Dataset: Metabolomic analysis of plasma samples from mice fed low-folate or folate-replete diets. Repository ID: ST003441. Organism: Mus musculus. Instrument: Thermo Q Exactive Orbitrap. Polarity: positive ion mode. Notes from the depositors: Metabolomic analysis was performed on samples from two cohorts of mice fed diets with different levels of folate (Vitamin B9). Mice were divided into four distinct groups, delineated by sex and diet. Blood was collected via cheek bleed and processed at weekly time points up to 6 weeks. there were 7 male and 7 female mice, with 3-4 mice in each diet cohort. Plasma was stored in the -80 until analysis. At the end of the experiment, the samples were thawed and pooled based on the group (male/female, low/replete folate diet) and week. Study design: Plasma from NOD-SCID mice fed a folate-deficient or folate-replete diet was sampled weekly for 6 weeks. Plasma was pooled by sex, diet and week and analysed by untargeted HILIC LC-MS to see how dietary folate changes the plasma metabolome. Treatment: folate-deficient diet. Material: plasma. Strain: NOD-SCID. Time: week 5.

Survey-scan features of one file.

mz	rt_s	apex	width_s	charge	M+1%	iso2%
205.068	507	1.1e6	9	-	-	-
676.037	507	8.8e5	6	-	-	-
676.173	508	9.8e5	25	-	-	-
259.092	509	1.5e6	9	-	-	-
706.941	510	8.6e5	12	-	-	-
708.467	511	1.0e6	5	-	-	-
241.129	512	5.0e6	11	1	10	-
743.540	514	1.2e6	11	-	-	-
174.087	515	1.5e6	16	-	-	-
213.098	516	8.1e6	82	-	-	-
200.103	516	5.7e6	12	1	8	-
214.091	516	4.8e6	82	1	8	-
212.085	516	8.6e5	33	-	-	-
669.179	516	7.8e5	16	-	-	-
380.048	521	9.8e5	7	-	-	-
302.071	522	1.1e7	7	1	6	3
301.074	522	2.7e6	7	-	-	-
212.095	523	1.1e8	182	-	-	-
386.146	523	2.9e6	9	1	14	-
198.097	523	2.1e6	9	-	-	-
282.118	523	1.2e6	9	-	-	-
180.087	523	8.1e5	9	-	-	-
252.108	523	7.8e5	9	-	-	-
191.103	524	8.7e5	9	-	-	-
214.099	524	8.6e5	81	-	-	-
306.030	525	1.1e6	8	-	-	-
674.764	526	7.9e5	9	-	-	-
203.053	528	2.4e7	12	1	7	1
234.077	528	1.3e7	10	1	7	5
244.079	528	2.9e6	9	-	-	-
250.051	528	2.2e6	15	-	-	-
385.003	529	8.5e5	34	-	-	-
676.354	529	8.2e5	13	-	-	-
873.043	529	8.1e5	5	-	-	-
120.066	530	3.1e7	8	1	4	-
74.060	530	5.3e6	10	-	-	-
674.900	530	9.7e5	6	-	-	-
674.808	530	8.9e5	6	-	-	-
102.055	531	8.4e6	10	-	-	-
125.076	532	3.8e6	10	-	-	-
710.965	532	1.1e6	21	-	-	-
676.218	532	9.0e5	15	-	-	-
78.067	532	7.8e5	9	-	-	-
743.790	533	1.8e6	9	-	-	-
782.830	533	1.7e6	8	-	-	-
743.692	533	1.1e6	17	-	-	-
676.129	533	1.1e6	6	-	-	-
781.612	533	8.0e5	23	-	-	-
743.640	535	1.1e6	13	-	-	-
744.440	535	9.8e5	10	3	107	-
157.074	535	9.3e5	22	-	-	-
676.081	535	9.3e5	10	-	-	-
132.077	536	8.7e8	6	1	0	-
156.077	536	8.0e7	22	1	7	-
258.110	536	6.2e7	13	1	9	-
110.071	536	1.1e7	22	1	6	-
744.631	536	2.2e6	6	-	-	-
708.277	536	1.8e6	10	-	-	-
164.085	536	1.4e6	22	-	-	-
708.324	536	1.2e6	17	-	-	-
868.623	536	1.0e6	13	-	-	-
708.229	536	9.2e5	12	-	-	-
675.991	536	8.8e5	9	-	-	-
826.322	536	8.1e5	35	-	-	-
133.080	537	3.9e7	10	1	2	-
118.079	537	7.6e6	21	-	-	-
280.092	537	3.2e6	12	-	-	-
708.372	537	1.6e6	15	-	-	-
782.011	537	1.4e6	8	-	-	-
682.084	537	1.0e6	7	-	-	-
781.860	537	1.0e6	14	-	-	-
743.490	537	8.6e5	12	-	-	-
781.660	537	8.5e5	9	-	-	-
164.091	537	8.4e5	19	-	-	-
133.080	538	4.2e7	6	1	2	-
165.088	538	3.2e7	16	-	-	-
90.055	538	2.4e7	6	-	-	-
133.074	538	1.0e7	12	1	5	-
132.072	538	6.8e6	9	-	-	-
114.066	538	3.8e6	9	-	-	-
132.116	538	3.6e6	6	-	-	-
263.146	538	3.2e6	7	-	-	-
343.164	538	2.8e6	13	-	-	-
744.584	538	2.5e6	6	-	-	-
132.083	538	2.4e6	9	-	-	-
132.069	538	1.9e6	9	-	-	-
178.059	538	1.3e6	10	-	-	-
781.813	538	1.2e6	14	-	-	-
708.420	538	1.0e6	17	-	-	-
747.244	538	1.0e6	12	-	-	-
72.055	538	8.7e5	9	-	-	-
132.081	539	5.8e6	9	-	-	-
132.036	539	3.8e6	12	-	-	-
441.162	539	2.8e6	14	1	16	-
823.011	539	1.8e6	12	-	-	-
132.085	539	1.6e6	9	-	-	-
826.046	539	1.1e6	12	-	-	-
89.060	539	1.1e6	329	-	-	-
750.391	539	1.1e6	15	1	57	-
744.918	539	9.7e5	10	-	-	-
743.540	539	9.5e5	16	-	-	-
676.036	539	8.6e5	27	-	-	-
706.845	539	8.4e5	10	-	-	-
132.118	540	2.7e6	9	-	-	-
744.821	540	1.1e6	12	-	-	-
781.910	541	1.8e6	16	-	-	-
822.854	541	9.4e5	21	-	-	-
132.061	541	8.4e5	8	-	-	-
90.055	543	2.6e7	7	1	3	-
94.062	543	1.3e6	10	-	-	-
750.344	543	9.5e5	15	-	-	-
129.066	544	1.1e6	12	-	-	-
744.392	544	1.0e6	14	-	-	-
781.962	544	9.8e5	22	-	-	-
674.852	544	8.0e5	8	-	-	-
132.066	545	1.1e7	9	1	6	-
744.679	545	1.9e6	13	-	-	-
781.761	545	1.2e6	16	-	-	-
710.874	545	1.2e6	19	-	-	-
217.129	545	9.3e5	12	-	-	-
458.167	545	8.5e5	9	-	-	-
743.742	546	9.8e5	32	-	-	-
203.053	547	4.1e7	10	1	6	1
391.101	547	9.7e6	14	1	15	-
244.079	547	3.1e6	10	-	-	-
281.030	547	2.1e6	10	-	-	-
230.096	547	1.9e6	10	-	-	-
306.029	547	1.3e6	10	-	-	-
469.079	547	9.2e5	19	-	-	-
307.026	548	5.4e6	10	1	7	-
390.105	548	2.5e6	16	-	-	-
407.075	548	1.4e6	20	-	-	-
822.960	548	8.8e5	28	-	-	-
386.146	550	2.6e6	9	1	14	-
304.150	550	2.0e6	9	1	15	-
710.783	550	8.4e5	12	-	-	-
826.216	550	8.1e5	12	-	-	-
309.129	551	1.9e6	12	-	-	-
744.488	551	1.2e6	12	-	-	-
868.569	551	8.4e5	7	-	-	-
710.830	552	1.6e6	24	-	-	-
708.182	552	7.8e5	8	-	-	-
751.544	552	7.8e5	23	-	-	-
189.123	553	1.3e6	12	-	-	-
229.118	554	1.4e6	13	-	-	-
625.161	554	1.0e6	7	-	-	-
744.821	554	8.9e5	7	-	-	-
151.048	555	3.4e6	9	-	-	-
146.092	555	2.9e6	10	-	-	-
152.032	555	1.9e6	9	-	-	-
169.058	557	1.5e7	9	1	5	-
132.102	557	1.2e6	10	-	-	-
147.070	557	1.1e6	6	-	-	-
744.439	558	1.4e6	9	3	139	-
185.032	558	1.1e6	9	-	-	-
781.862	558	1.0e6	27	-	-	-
147.081	558	9.7e5	15	-	-	-
750.042	558	8.6e5	7	-	-	-
130.050	559	1.8e8	15	1	6	1
84.044	559	1.3e7	15	1	4	-
101.071	559	4.6e6	15	-	-	-
171.076	559	3.2e6	15	-	-	-
147.076	560	1.7e8	15	1	0	1
148.080	560	9.2e6	14	1	10	-
781.812	561	1.4e6	8	-	-	-
744.727	561	1.3e6	34	-	-	-
781.712	561	1.1e6	37	-	-	-
311.123	561	8.6e5	12	-	-	-
131.047	561	8.1e5	14	-	-	-
762.243	562	1.4e6	15	-	-	-
148.073	562	1.1e6	16	-	-	-
147.071	562	1.0e6	16	-	-	-
744.680	564	1.8e6	9	-	-	-
710.647	565	1.0e6	7	-	-	-
823.065	566	9.3e5	7	-	-	-
710.875	566	8.2e5	21	-	-	-
773.075	567	1.2e6	12	1	17	31
126.022	568	3.4e7	13	1	2	5
251.036	568	1.2e6	12	-	-	-
133.061	569	3.2e6	11	-	-	-
176.103	570	1.7e6	12	-	-	-
148.004	570	1.3e6	20	-	-	-
523.048	570	9.2e5	14	-	-	-
155.043	574	9.8e5	12	-	-	-
169.986	574	9.4e5	25	-	-	-
227.114	579	2.0e6	12	1	9	-
219.097	582	2.2e6	11	1	10	-
203.053	583	9.9e5	17	-	-	-
234.077	585	6.1e6	24	1	8	4
599.614	585	1.1e6	18	3	84	-
898.917	585	9.3e5	19	-	-	-
118.061	586	5.3e6	6	-	-	-
399.144	586	9.7e5	14	1	16	-
288.074	587	9.3e5	13	-	-	-
744.774	587	9.2e5	5	-	-	-
106.050	588	4.9e6	11	-	-	-
175.071	588	1.1e6	11	-	-	-
110.057	588	9.6e5	9	-	-	-
899.418	588	8.4e5	20	-	-	-
710.739	592	8.8e5	31	-	-	-
